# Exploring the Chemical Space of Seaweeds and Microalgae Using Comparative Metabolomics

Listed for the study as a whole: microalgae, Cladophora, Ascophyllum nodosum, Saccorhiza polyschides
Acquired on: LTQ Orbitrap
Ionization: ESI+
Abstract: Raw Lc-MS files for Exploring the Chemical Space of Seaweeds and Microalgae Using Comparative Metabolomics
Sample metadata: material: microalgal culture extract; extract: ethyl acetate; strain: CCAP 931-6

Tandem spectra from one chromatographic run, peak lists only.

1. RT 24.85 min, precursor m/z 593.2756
+++ (33-100%) | 534.2569
++ (8-33%) | 205.0734
+ (0-8%) | 169.8808; 200.8986; 204.9877; 238.8902; 249.8752; 258.7088; 258.7392; 258.7617; 274.2397; 280.9497; 284.0662; 302.3489; 321.9696; 373.2687; 389.3361; 389.3764; 391.2840; 418.4749; 461.2263; 462.2368; 472.4154; 474.2355; 533.2535; 537.5117; 547.9166; 548.2743

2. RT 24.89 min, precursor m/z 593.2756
+++ (33-100%) | 534.2570
++ (8-33%) | 205.0755
+ (0-8%) | 205.0659; 205.0868; 205.0922; 244.2201; 249.8677; 255.3218; 258.7114; 258.7204; 271.1733; 274.2307; 282.1585; 284.0660; 362.2486; 373.2589; 389.3730; 389.4077; 412.7532; 425.1653; 425.7379; 462.2357; 472.4058; 475.2285; 493.2491; 512.0638; 533.2527; 539.1050

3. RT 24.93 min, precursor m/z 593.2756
+++ (33-100%) | 534.2568
++ (8-33%) | 205.0745; 284.0654; 391.2843
+ (0-8%) | 162.1337; 204.9848; 204.9902; 205.1624; 249.8652; 274.2320; 317.8946; 334.9992; 373.2546; 389.3992; 418.4639; 472.4046; 497.0927; 533.2496

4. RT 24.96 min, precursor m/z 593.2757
+++ (33-100%) | 533.2534; 593.2741
++ (8-33%) | 205.0733
+ (0-8%) | 204.9875; 205.0603; 218.2724; 246.9359; 250.1739; 258.7177; 258.7304; 258.7982; 284.0657; 288.8763; 301.7354; 362.3762; 372.4547; 373.2759; 389.3133; 391.2833; 418.4829; 425.7957; 442.8416; 471.9842; 472.4324; 524.7851; 558.2288

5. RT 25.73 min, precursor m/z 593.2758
+++ (33-100%) | 533.2534
++ (8-33%) | 205.0732; 284.0659; 389.3539; 391.2829; 593.2744
+ (0-8%) | 154.8441; 182.1992; 200.0092; 205.1572; 249.8766; 250.8445; 252.2993; 258.7457; 259.0168; 335.9238; 373.2762; 418.4835; 453.9344; 456.2653; 472.4289; 479.7036; 486.5478; 497.7873; 516.2451; 524.4435; 537.5209; 576.2748

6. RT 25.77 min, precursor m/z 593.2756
+++ (33-100%) | 533.2538
++ (8-33%) | 205.0751; 284.0668; 389.3717; 391.2840; 593.2747
+ (0-8%) | 157.1431; 204.9897; 209.9767; 249.8920; 258.8034; 274.2562; 332.6701; 347.9064; 382.1248; 386.8184; 448.5417; 450.0976; 454.6837; 472.4492; 531.7580; 544.7869

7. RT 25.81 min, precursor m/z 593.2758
+++ (33-100%) | 533.2538
++ (8-33%) | 205.0717; 284.0664; 389.3667; 391.2829; 593.2751
+ (0-8%) | 158.8537; 167.9305; 188.0986; 205.0823; 254.0162; 258.7155; 312.0401; 312.0510; 354.3773; 373.2975; 418.5107; 432.0181; 432.0328; 472.4592; 487.8009; 510.4173; 513.2705; 535.8944; 581.1772

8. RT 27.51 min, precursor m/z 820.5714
+++ (33-100%) | 820.5688
++ (8-33%) | 284.0657; 302.3643; 389.3834; 391.2837; 418.4980; 472.4425; 537.5414; 645.9211
+ (0-8%) | 239.0868; 242.0065; 258.7530; 258.9529; 274.2536; 295.0089; 407.8029; 554.7334; 597.9360; 666.3589; 715.6454; 730.2930

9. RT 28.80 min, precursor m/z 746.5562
+++ (33-100%) | 205.0770; 746.5548
++ (8-33%) | 258.7305; 258.7871; 284.0657; 472.4542; 645.9389
+ (0-8%) | 197.9435; 203.8401; 328.6579; 337.0956; 357.3224; 361.2171; 374.3629; 389.3606; 389.3786; 411.4785; 414.5040; 418.5092; 449.8688; 482.0565; 537.5572; 585.4252; 636.9933; 673.0942; 706.6318; 722.3386

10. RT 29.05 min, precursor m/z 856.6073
+++ (33-100%) | 856.6052
++ (8-33%) | 284.0655; 389.3614
+ (0-8%) | 235.8558; 249.8719; 258.7352; 258.7867; 258.9912; 274.2368; 287.9599; 302.3456; 334.1942; 346.0976; 361.8728; 373.2668; 404.1988; 415.0375; 418.4706; 472.4140; 476.1515; 495.2855; 537.5030; 638.5588; 645.9963; 646.2506; 715.6115; 739.9750; 840.9461

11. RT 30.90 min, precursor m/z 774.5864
+++ (33-100%) | 205.0814; 284.0651; 389.3721
++ (8-33%) | 213.9860; 258.8152; 270.9086; 292.9516; 327.0899; 357.4312; 389.3461; 389.4109; 412.1427; 418.4589; 465.0161; 472.3939; 533.3552; 536.5309; 537.4842; 607.5363; 617.0095; 633.9014; 639.2245; 645.9972; 657.9650; 716.0538; 728.6130; 746.7711

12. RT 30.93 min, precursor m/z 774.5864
+++ (33-100%) | 774.5855
++ (8-33%) | 205.0831; 284.0658
+ (0-8%) | 205.0530; 205.0645; 205.0739; 205.1024; 205.1682; 243.9470; 250.8181; 258.7468; 258.8402; 353.1051; 361.9933; 389.3568; 390.7671; 424.6977; 429.0748; 445.0648; 446.4856; 472.4296; 496.7100; 537.5169; 566.1789; 582.8310; 593.3451; 645.9999; 751.7035

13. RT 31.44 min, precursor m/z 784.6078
+++ (33-100%) | 205.0878; 784.6061
++ (8-33%) | 205.1735; 249.8777; 258.7564; 284.0665; 389.3613; 418.4781; 472.4222; 605.5568; 645.9824; 735.0214
+ (0-8%) | 214.2553; 225.1220; 226.2572; 252.0340; 258.7812; 258.8318; 274.2407; 294.0865; 326.7470; 329.7718; 435.4821; 531.0289; 538.0361; 539.2191; 645.9412; 703.5850

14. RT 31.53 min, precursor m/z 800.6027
+++ (33-100%) | 800.6008
++ (8-33%) | 284.0667; 389.3188; 389.3382; 472.4144; 646.0013
+ (0-8%) | 258.8558; 311.3025; 331.7711; 373.2618; 379.0480; 439.6750; 516.7953; 519.5319; 615.9548; 677.7532; 770.8454; 796.1116

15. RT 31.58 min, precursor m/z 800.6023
+++ (33-100%) | 800.6012
++ (8-33%) | 284.0658; 389.3548; 472.3853; 645.9770
+ (0-8%) | 213.2570; 258.7448; 258.8279; 274.2163; 296.7801; 373.2422; 389.3788; 389.4163; 453.2976; 584.5294; 596.3861; 734.4937; 735.6500; 735.8101; 746.8146

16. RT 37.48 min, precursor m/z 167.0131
+++ (33-100%) | 84.9598; 125.9862
++ (8-33%) | 143.9969; 167.0127
+ (0-8%) | 55.9989; 66.9357; 93.8845; 107.8467; 113.9629; 117.9947; 123.9679; 126.0481; 142.8155

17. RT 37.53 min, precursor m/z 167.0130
+++ (33-100%) | 84.9597; 125.9862; 143.9967
++ (8-33%) | 167.0125
+ (0-8%) | 60.8972; 61.0033; 76.9436; 125.0852; 125.1349; 135.8325; 149.1078

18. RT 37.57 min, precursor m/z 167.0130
+++ (33-100%) | 84.9598; 125.9863; 143.9968
++ (8-33%) | 167.0127
+ (0-8%) | 52.0569; 74.9163; 77.0106; 78.8740; 98.9715; 106.0626; 165.0628

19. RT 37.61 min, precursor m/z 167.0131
+++ (33-100%) | 84.9597; 125.9863; 143.9967
++ (8-33%) | 167.0124
+ (0-8%) | 58.9141; 58.9580; 59.0077; 76.9984; 85.9394; 89.9974; 98.0842; 125.8493; 132.9123; 157.1864

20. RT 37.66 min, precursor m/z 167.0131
+++ (33-100%) | 84.9598; 125.9863
++ (8-33%) | 143.9969; 167.0124
+ (0-8%) | 60.9075; 61.0053; 65.0266; 66.0839; 68.8852; 74.0886; 94.0667; 102.9701; 112.1493; 113.9459; 117.1419; 125.8424; 131.0549; 133.0862

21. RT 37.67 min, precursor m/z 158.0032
+++ (33-100%) | 158.0028
++ (8-33%) | 106.9920; 125.0027
+ (0-8%) | 71.0165; 75.0022; 87.8721; 88.9142; 97.8643; 97.9845; 125.8417; 130.0082; 137.9655

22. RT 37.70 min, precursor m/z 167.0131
+++ (33-100%) | 84.9598; 125.9863
++ (8-33%) | 143.9971; 167.0130
+ (0-8%) | 52.0622; 54.0647; 70.0093; 79.9614; 96.8608; 117.9547; 120.9927; 128.8242; 157.9320

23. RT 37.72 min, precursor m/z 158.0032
+++ (33-100%) | 158.0029
++ (8-33%) | 78.9971; 106.9921; 125.0025; 130.0083
+ (0-8%) | 51.9029; 54.9384; 83.9929; 97.0078; 102.0034; 125.8353; 148.0177

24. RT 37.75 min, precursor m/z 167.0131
+++ (33-100%) | 84.9598; 125.9862
++ (8-33%) | 125.8441; 143.9968
+ (0-8%) | 61.0039; 66.8980; 70.9664; 71.9884; 90.9706; 125.8388; 128.1094

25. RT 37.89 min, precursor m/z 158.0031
+++ (33-100%) | 158.0027
++ (8-33%) | 97.0076; 106.9920; 125.0027
+ (0-8%) | 56.8926; 78.9971; 101.8657; 102.0276; 109.9092; 115.8887; 117.0859; 129.1594; 130.0081; 147.0201; 151.0777

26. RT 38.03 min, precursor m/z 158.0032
+++ (33-100%) | 158.0031
++ (8-33%) | 97.0078; 106.9922; 125.0028
+ (0-8%) | 55.0656; 78.9972; 81.9987; 92.9341; 125.8412; 130.0081; 130.9992; 131.9707

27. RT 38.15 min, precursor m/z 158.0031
+++ (33-100%) | 158.0028
++ (8-33%) | 97.0073; 106.9920; 125.0028
+ (0-8%) | 51.0121; 53.9946; 65.9983; 78.9971; 88.0201; 110.8899; 112.1346; 118.1048; 130.0079; 148.0180

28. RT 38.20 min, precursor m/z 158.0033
+++ (33-100%) | 158.0027
++ (8-33%) | 78.9971; 97.0077; 106.9920; 125.0025
+ (0-8%) | 52.0356; 54.9204; 55.9191; 94.8998; 98.9894; 130.0081

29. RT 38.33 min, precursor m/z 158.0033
+++ (33-100%) | 158.0027
++ (8-33%) | 97.0076; 106.9920; 125.0024
+ (0-8%) | 55.0745; 60.9898; 78.9971; 91.0259; 95.9909; 96.8930; 115.9283; 120.0238; 125.8376; 125.9977; 130.0078; 131.9097; 145.1463

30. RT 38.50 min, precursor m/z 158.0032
+++ (33-100%) | 158.0028
++ (8-33%) | 78.9970; 97.0076; 106.9920; 125.0026
+ (0-8%) | 50.0749; 62.0347; 86.9398; 95.0646; 104.0130; 115.1124; 130.0080; 131.0298; 148.1659

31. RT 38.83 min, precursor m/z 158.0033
+++ (33-100%) | 158.0028
++ (8-33%) | 78.9971; 106.9920; 125.0026
+ (0-8%) | 63.0580; 64.9811; 65.0676; 97.0075; 118.0946; 126.1215; 129.0247; 130.0079; 155.1985

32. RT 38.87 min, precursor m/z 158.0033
+++ (33-100%) | 158.0028
++ (8-33%) | 97.0075; 106.9920; 125.0027
+ (0-8%) | 63.0272; 66.0672; 68.0032; 71.1057; 78.0166; 78.9971; 89.0808; 95.9076; 107.9342; 116.8580; 116.9821; 122.1653; 123.9153

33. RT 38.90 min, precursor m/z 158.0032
+++ (33-100%) | 158.0028
++ (8-33%) | 106.9920; 125.0026
+ (0-8%) | 52.9539; 78.9970; 97.0077; 125.8487; 130.0076; 146.1170

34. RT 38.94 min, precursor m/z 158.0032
+++ (33-100%) | 158.0028
++ (8-33%) | 97.0077; 106.9921; 125.0024
+ (0-8%) | 56.9705; 78.9971; 82.0193; 85.0534; 94.0742; 110.1462; 123.8466; 150.8724; 154.1750

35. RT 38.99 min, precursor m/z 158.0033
+++ (33-100%) | 158.0028
++ (8-33%) | 97.0076; 106.9921; 125.0027
+ (0-8%) | 53.9292; 57.9883; 69.0311; 78.9972; 84.9934; 119.8915; 130.0079; 147.1848

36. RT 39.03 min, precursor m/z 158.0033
+++ (33-100%) | 158.0028
++ (8-33%) | 106.9920; 125.0026
+ (0-8%) | 50.9564; 78.9972; 85.0448; 97.0077; 106.0008; 107.8651; 125.8619; 141.8376; 142.9122; 143.8213

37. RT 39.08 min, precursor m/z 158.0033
+++ (33-100%) | 158.0028
++ (8-33%) | 97.0079; 106.9921; 125.0026
+ (0-8%) | 93.9473; 96.9633; 115.0889; 116.1113; 125.8489; 125.9328; 134.1385; 134.9106; 140.0191

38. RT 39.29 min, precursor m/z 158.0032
+++ (33-100%) | 158.0028
++ (8-33%) | 78.9971; 97.0077; 106.9920; 125.0026
+ (0-8%) | 63.0072; 64.0137; 67.9327; 75.0187; 77.0749; 100.9433; 119.9171; 130.0077

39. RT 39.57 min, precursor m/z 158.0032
+++ (33-100%) | 158.0027
++ (8-33%) | 78.9970; 106.9920; 125.0025
+ (0-8%) | 61.9788; 67.9899; 75.0325; 78.9907; 80.0331; 87.0594; 95.9093; 99.0370; 99.9256; 106.1304; 124.1196; 136.1263; 144.0057

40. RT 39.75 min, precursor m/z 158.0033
+++ (33-100%) | 158.0028
++ (8-33%) | 106.9920
+ (0-8%) | 78.9969; 93.9022; 96.8943; 97.0077; 123.1029; 125.0025

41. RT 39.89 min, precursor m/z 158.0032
+++ (33-100%) | 158.0028
++ (8-33%) | 106.9921; 125.0029
+ (0-8%) | 53.0740; 63.8965; 70.0103; 78.9971; 92.1220; 95.9212; 97.0076; 101.0037; 113.0834; 143.8111; 149.0308

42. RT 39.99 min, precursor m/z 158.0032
+++ (33-100%) | 158.0028
++ (8-33%) | 106.9919; 125.0027
+ (0-8%) | 98.9412; 99.1308; 100.8985; 112.1309; 119.8886; 120.9197; 125.8406; 149.8328
